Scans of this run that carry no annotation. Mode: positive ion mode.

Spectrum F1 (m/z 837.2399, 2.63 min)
156.0097 65;
249.1128 116;
285.0205 999;
286.0221 115;
287.0160 240;
288.0217 60;
575.2165 32

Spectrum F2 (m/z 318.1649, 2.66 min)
86.0916 63;
99.0379 61;
127.0679 61;
144.0803 65;
149.0569 395;
150.0591 432;
151.0094 63;
151.0389 81;
151.0578 55;
155.0473 53;
159.0866 65;
171.1196 67;
177.0572 168;
177.0849 79;
178.0719 53;
184.1606 67;
205.0482 55;
205.1144 57;
209.0616 65;
219.9769 63;
231.1239 53;
241.0800 55;
256.1020 63;
265.0632 65;
266.0859 61;
266.1460 63;
270.2039 203;
271.2206 227;
273.1204 83;
282.1048 57;
282.1377 57;
283.1500 61;
295.1495 53;
316.1723 55;
316.2163 259;
318.1648 999

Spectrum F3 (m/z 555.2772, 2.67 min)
123.0728 7;
139.1078 9;
179.0389 8;
190.1265 8;
231.0292 10;
244.1284 8;
250.1201 8;
267.1558 19;
281.1442 8;
282.1064 8;
286.1692 8;
294.1371 9;
295.1565 20;
307.1426 12;
325.1671 8;
337.1227 17;
339.1185 13;
351.0599 8;
357.1071 9;
365.1331 12;
388.1444 11;
412.1535 9;
421.1151 8;
425.1828 9;
439.2311 8;
464.9067 8;
470.7020 13;
492.3571 9;
537.2589 15;
538.2746 12;
539.2777 9;
550.2172 8;
552.7781 7;
553.2505 22;
553.2902 15;
555.2802 999

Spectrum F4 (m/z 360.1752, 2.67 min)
87.0363 51;
127.9758 36;
133.0825 70;
135.0769 64;
137.0558 109;
154.0516 48;
159.0822 36;
163.0717 213;
167.0671 64;
168.9763 33;
176.0770 45;
181.0506 68;
190.0856 33;
195.0867 37;
197.0812 36;
203.1037 34;
219.0134 46;
230.0824 36;
242.1066 34;
244.0930 40;
248.0648 37;
281.1005 37;
290.1261 39;
291.1729 39;
296.1303 34;
305.1576 46;
307.1548 40;
313.1606 45;
317.2074 34;
333.9178 55;
342.0890 61;
343.1305 36;
343.1541 37;
353.1679 40;
357.6841 54;
360.1756 999

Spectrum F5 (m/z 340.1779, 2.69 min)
87.0405 19;
89.0550 12;
102.0612 13;
105.0274 16;
108.0470 12;
109.0685 14;
122.1071 12;
133.0813 44;
149.0618 12;
156.0002 10;
159.0689 13;
163.0725 46;
163.1069 11;
167.0695 12;
178.0816 10;
183.1032 12;
184.0856 12;
186.0615 12;
193.0219 12;
195.1053 12;
204.1087 11;
210.1140 14;
225.1493 12;
233.1294 12;
249.1005 11;
250.1106 13;
251.0908 11;
258.0847 16;
282.1391 12;
297.1000 11;
309.0657 14;
321.0602 12;
338.1065 121;
338.1690 37;
338.6686 23;
340.1776 999

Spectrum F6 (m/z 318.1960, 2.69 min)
80.0482 298;
85.0407 146;
89.0543 808;
105.0291 82;
109.0610 100;
113.0904 91;
124.0788 231;
133.0836 999;
142.0914 82;
149.0579 361;
150.0599 671;
155.0959 355;
169.0723 85;
177.1129 437;
181.0507 155;
205.0910 97;
219.1038 106;
221.1401 115;
222.1420 100;
225.0729 85;
231.0803 82;
240.0853 380;
245.1515 97;
261.0390 109;
261.0840 164;
267.0535 88;
267.0874 197;
270.1997 112;
272.0316 100;
283.2022 94;
288.0874 149;
297.0996 461;
301.1170 79;
302.1641 97;
316.1672 137;
316.2148 258

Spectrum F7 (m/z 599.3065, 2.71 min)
151.0341 14;
155.0718 6;
181.0470 118;
182.0506 21;
199.0583 7;
257.1362 9;
267.1570 22;
268.1653 7;
282.1364 10;
283.1481 15;
285.1276 45;
286.1340 15;
307.1459 10;
317.1321 8;
325.0804 7;
335.1258 6;
337.1030 99;
337.1608 13;
338.1022 20;
339.1785 7;
343.1063 43;
344.1136 10;
353.1598 7;
353.2032 11;
354.1514 7;
365.1377 14;
403.1186 8;
426.6519 7;
467.2638 7;
476.1359 7;
581.2823 8;
596.3438 10;
597.2449 15;
597.2737 14;
597.3141 12;
599.3080 999

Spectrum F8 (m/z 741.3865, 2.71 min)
123.0545 21;
141.0925 17;
157.1024 28;
169.1001 17;
177.1105 26;
193.1217 27;
198.1356 22;
219.1314 24;
245.1474 22;
254.1059 21;
257.1968 17;
284.9871 17;
289.1627 20;
290.1819 28;
325.1996 30;
341.1583 17;
351.1124 25;
355.2077 23;
380.1244 20;
383.1951 21;
385.2233 17;
395.2322 19;
396.0551 18;
397.2236 27;
409.1588 18;
433.1609 25;
437.2464 18;
438.7307 17;
453.2800 18;
515.5502 18;
601.0404 18;
611.3718 20;
679.3920 22;
724.6459 20;
725.8520 17;
741.3874 999

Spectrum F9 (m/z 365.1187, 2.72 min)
89.0554 89;
100.0484 67;
128.9806 52;
130.0606 48;
141.0877 52;
151.0388 83;
159.1143 63;
161.0460 61;
165.0942 54;
168.0534 54;
182.0591 50;
195.1027 63;
196.0900 63;
211.0543 61;
225.9707 77;
229.7667 57;
245.1158 63;
248.0971 50;
264.1050 54;
280.0291 50;
291.1692 69;
301.0818 52;
315.1152 63;
317.0865 50;
319.0722 50;
319.1097 50;
325.1301 52;
331.0478 59;
347.3221 46;
349.1581 99;
358.1069 46;
362.1956 125;
362.6936 999;
363.1424 129;
363.1906 598

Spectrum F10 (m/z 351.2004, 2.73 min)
89.0545 849;
102.0617 170;
125.0826 100;
132.8407 82;
133.0826 363;
144.0745 999;
153.0802 88;
158.1129 82;
166.0882 574;
170.9941 85;
177.1085 193;
177.1320 79;
181.0299 82;
186.0876 94;
188.1004 636;
210.0763 94;
210.1182 126;
221.1333 79;
221.1586 79;
227.1170 103;
228.1018 91;
243.1435 79;
244.0690 91;
265.1493 152;
277.1582 88;
278.1631 138;
286.0787 94;
293.0676 164;
295.0933 91;
310.0868 267;
310.7694 138;
332.1025 141;
333.2065 85;
349.1623 272;
349.1879 173;
349.2608 85

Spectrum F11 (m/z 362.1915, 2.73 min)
87.0400 18;
105.0348 17;
125.0951 16;
130.0385 12;
139.1037 13;
163.0712 38;
163.1109 15;
172.1297 16;
177.0510 13;
181.0086 22;
188.0998 14;
189.1648 17;
221.1460 15;
222.1403 13;
226.0915 22;
231.0603 13;
238.1385 16;
239.1116 22;
241.1124 17;
243.0943 20;
250.0834 13;
252.1121 15;
258.0801 13;
273.1443 15;
284.1107 16;
292.1573 20;
319.1149 28;
333.1303 14;
338.1759 17;
351.1912 13;
351.6967 15;
358.9008 15;
359.6883 35;
360.1830 39;
360.2319 20;
362.1913 999

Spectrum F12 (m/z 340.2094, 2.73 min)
87.0375 74;
89.0538 798;
90.0623 76;
95.0783 66;
102.0639 329;
111.0661 69;
120.0770 66;
124.0749 189;
126.0897 92;
133.0820 999;
134.0987 74;
135.0469 99;
143.1059 74;
146.0916 199;
149.0805 102;
155.0954 390;
163.0724 311;
164.1012 74;
168.0282 87;
177.1106 466;
181.0483 219;
198.1279 84;
223.0905 97;
234.1155 71;
237.1454 69;
246.0734 79;
249.1861 84;
265.1384 74;
267.1227 87;
267.1525 74;
305.1662 76;
308.1479 87;
323.1883 173;
328.0981 76;
338.1111 680;
338.1811 97

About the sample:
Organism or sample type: Homo sapiens
Acquired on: maXis
Sample: clinical group: healthy; material: skin
Data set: DrugMetabolism
